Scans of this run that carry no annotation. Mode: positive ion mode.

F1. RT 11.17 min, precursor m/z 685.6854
196.1385:106 197.1252:24 214.1156:44 427.2415:39 527.2792:29 528.2474:26 612.4065:21 640.3148:999 641.2819:287 642.2921:45

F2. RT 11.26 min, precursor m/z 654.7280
186.1226:78 196.1346:932 197.1142:83 200.1370:50 210.1648:999 211.1710:81 214.0941:569 215.0811:57 228.1119:203 282.2411:31 314.2044:54 427.2367:130 428.1265:44 441.2697:303 442.1812:72 459.3150:27 527.2808:338 528.2377:84 541.2719:397 542.2368:100 626.3605:212 627.3279:72

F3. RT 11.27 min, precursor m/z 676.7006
218.1456:124 219.1192:25 232.1422:124 236.1175:29 336.1783:884 337.1443:157 350.1714:591 351.1500:75 354.1657:122 355.1897:36 368.2133:82 449.2211:164 450.2084:24 463.2630:313 464.2747:66 549.2727:493 550.2654:95 551.3777:21 563.2777:999 564.2809:271 565.3057:31 657.3506:22

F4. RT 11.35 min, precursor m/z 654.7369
186.1026:53 196.1629:771 197.1654:89 200.2177:49 210.1490:999 211.1501:108 214.1263:477 228.1349:315 229.2066:40 282.2438:33 314.1232:60 427.2662:135 428.2813:51 441.2603:301 442.2453:102 459.0724:41 527.2460:199 528.2689:66 541.2767:351 542.2648:81 626.3058:169 627.2452:50

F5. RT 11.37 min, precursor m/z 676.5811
218.1338:149 232.1556:79 236.1321:41 247.0853:34 303.2970:50 336.1866:901 337.1967:177 350.1823:432 351.1978:87 354.1448:79 368.1576:65 449.2654:114 463.2458:262 464.2491:54 481.2737:32 549.2669:455 550.2755:102 551.2578:29 563.2732:999 564.2456:272 565.3120:39 656.3973:73

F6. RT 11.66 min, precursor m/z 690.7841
210.0855:27 218.0765:60 232.1472:186 233.2382:25 250.0974:37 336.1661:509 337.1768:68 350.1964:914 351.1796:181 352.1735:25 354.1444:64 368.1749:93 463.2542:313 464.3332:67 477.2479:195 478.2016:43 481.2220:25 563.2731:999 564.2802:191 565.1935:35 577.2983:651 578.2355:108

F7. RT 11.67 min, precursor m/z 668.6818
196.1645:313 197.1393:28 200.1956:45 210.1224:999 211.1746:128 214.1062:201 228.1366:480 229.1880:45 328.1322:44 413.2718:24 441.2384:131 442.3109:33 455.2206:91 459.2106:40 540.3434:23 541.2648:278 542.2865:60 543.2760:24 555.2731:150 556.2758:29 640.3622:182 641.3940:30

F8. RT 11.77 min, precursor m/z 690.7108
210.1229:28 218.0591:59 232.1216:125 233.2015:32 250.1237:39 336.1620:475 337.1318:79 338.2128:25 350.1732:999 351.1753:233 354.1929:51 368.1751:99 463.2513:269 464.2847:61 477.2674:119 478.2946:38 563.2456:772 564.2925:234 565.3317:30 577.2516:560 578.2415:120 671.4064:27

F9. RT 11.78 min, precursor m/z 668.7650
196.1400:229 200.0992:49 210.1259:999 211.1265:95 214.1147:106 228.1166:339 229.0032:34 314.1346:45 328.2132:37 441.2315:192 442.3107:44 455.2651:89 459.1577:62 541.2953:253 542.2387:103 543.2107:30 555.3089:86 556.2931:41 640.1090:40 640.4004:71 641.3250:31 650.3236:24

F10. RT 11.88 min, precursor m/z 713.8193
210.1466:181 228.1276:44 441.2051:32 541.2656:59 555.2470:27 667.8436:23 668.3652:999 669.3132:288 670.3384:48

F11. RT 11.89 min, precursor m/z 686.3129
668.4184:999 669.3309:441 670.3148:71

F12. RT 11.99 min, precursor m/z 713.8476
210.1240:178 211.1703:27 214.1473:36 228.1368:44 441.2825:31 541.2694:45 542.3093:20 640.4498:21 668.3719:999 669.3278:335 670.2992:47

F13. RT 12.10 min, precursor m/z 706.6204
248.0797:87 338.1686:44 352.1209:330 353.1249:67 366.1105:544 367.1270:76 368.1506:84 479.2360:492 480.1442:86 481.2063:62 493.1854:286 494.2235:127 495.2131:59 551.2867:29 579.2324:999 580.1721:131 581.1948:42 593.2373:526 594.2601:129 662.2189:35 663.2537:28 668.3195:26

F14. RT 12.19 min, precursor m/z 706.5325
248.1039:52 352.1287:385 353.0798:31 366.1239:762 367.1903:129 368.0988:81 370.0847:21 384.1445:38 479.2105:603 480.1872:115 493.2376:429 494.2361:43 495.1917:48 579.2123:999 580.2893:198 581.2358:113 592.1846:23 593.2373:686 594.2402:134 595.2824:51 662.4122:26 663.2006:34

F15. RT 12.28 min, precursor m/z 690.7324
218.1661:68 232.1620:148 236.1007:26 250.1158:61 336.1512:448 337.1934:64 350.1707:999 351.1312:211 354.1475:59 368.2281:91 463.2055:255 464.2350:75 477.2736:170 478.2778:42 563.2816:924 564.2900:231 565.2685:31 577.2625:477 578.3396:117 646.3409:24

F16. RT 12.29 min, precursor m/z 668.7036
196.0901:157 197.0924:21 200.0053:43 210.1325:999 211.1249:109 214.0663:139 228.1143:321 328.1639:38 441.2551:143 455.2099:71 456.1545:35 541.2684:414 542.2541:47 554.8962:28 555.2839:111 637.2101:20 640.3596:138 641.3474:30

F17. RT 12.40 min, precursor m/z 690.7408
210.1602:27 218.0873:70 232.0890:139 250.1712:28 336.1320:363 337.1618:77 350.1977:788 351.1476:154 352.1879:46 354.1567:45 368.1752:72 463.2110:230 464.2692:72 477.2834:121 478.3622:28 563.2603:999 564.2752:172 565.2645:27 577.2828:533 578.2408:133 682.3104:95 683.3519:26

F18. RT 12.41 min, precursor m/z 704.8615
210.1387:25 232.1384:163 233.0997:25 250.1838:37 350.1656:999 351.1439:207 352.2376:32 368.1899:115 477.2727:318 478.2651:87 577.2803:967 578.2495:233 579.2693:31

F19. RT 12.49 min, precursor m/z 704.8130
210.1553:29 232.1398:135 233.1312:23 250.1600:74 350.1522:988 351.1613:185 352.1672:31 364.1850:31 368.1538:99 369.2132:20 477.2558:253 478.2833:31 495.3052:23 577.2716:999 578.2615:231 579.2625:38

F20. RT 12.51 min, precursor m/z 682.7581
200.1459:62 210.1339:999 211.1343:96 228.1175:407 229.0557:35 328.2084:102 427.1550:34 428.2355:34 455.2504:202 456.3050:59 555.3084:288 556.3086:83 654.3571:100

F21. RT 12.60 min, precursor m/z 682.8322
200.2048:44 210.1409:999 211.1762:94 228.1326:360 229.1191:23 328.1477:39 428.0280:25 455.2550:156 473.1727:25 555.2426:370 556.3036:108 654.3547:53

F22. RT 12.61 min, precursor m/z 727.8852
210.1290:226 211.0989:26 228.1143:88 455.3040:53 473.1052:24 555.2866:47 654.3504:26 682.3635:999 683.3549:295 684.3677:47

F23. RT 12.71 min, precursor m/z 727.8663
210.1552:234 228.1292:64 455.3069:31 555.2519:48 556.2737:52 654.2865:22 681.6639:24 682.3961:999 683.3530:355 684.3409:53

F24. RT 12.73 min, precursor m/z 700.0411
210.1337:24 654.3691:52 682.3917:999 683.3261:342 684.3727:23

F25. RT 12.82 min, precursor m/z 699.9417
654.3700:87 655.3618:25 681.9114:31 682.3912:999 683.3539:336

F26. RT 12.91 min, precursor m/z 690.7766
210.1362:48 232.1610:187 250.1075:65 336.1620:571 337.1712:107 350.1677:999 351.1959:252 352.1701:68 354.1546:67 368.1639:139 463.2404:251 464.2208:55 477.2741:189 479.2782:50 563.2366:993 564.2626:317 565.2964:55 577.2747:539 578.2563:134 579.2230:58 682.3307:190 683.3914:53

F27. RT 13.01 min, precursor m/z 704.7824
210.1400:27 232.1701:158 233.0829:29 250.0574:45 350.1457:934 351.1835:138 368.1792:132 477.2432:257 478.2674:44 479.2726:21 495.2212:20 577.2776:999 578.2653:228 579.2988:50 660.3675:22

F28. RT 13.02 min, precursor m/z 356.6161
296.3419:447 297.3361:117 314.3160:22 338.3414:999 339.3192:265

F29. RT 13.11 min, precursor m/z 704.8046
232.1508:151 250.1092:48 268.0884:25 350.1732:999 351.1823:186 352.2314:26 368.2236:143 369.1991:39 477.2726:272 478.2621:82 577.2762:967 578.2577:309 579.2753:46

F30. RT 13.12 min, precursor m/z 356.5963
296.3578:524 297.3376:51 338.3585:999 339.3490:160

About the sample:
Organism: Fungi
Mass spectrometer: amaZon X
Preparation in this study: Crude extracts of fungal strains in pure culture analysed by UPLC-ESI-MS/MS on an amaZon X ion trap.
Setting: root endosphere isolate
Material: crude extract of pure fungal culture
Method: UPLC-ESI-MS/MS, amaZon X
Study: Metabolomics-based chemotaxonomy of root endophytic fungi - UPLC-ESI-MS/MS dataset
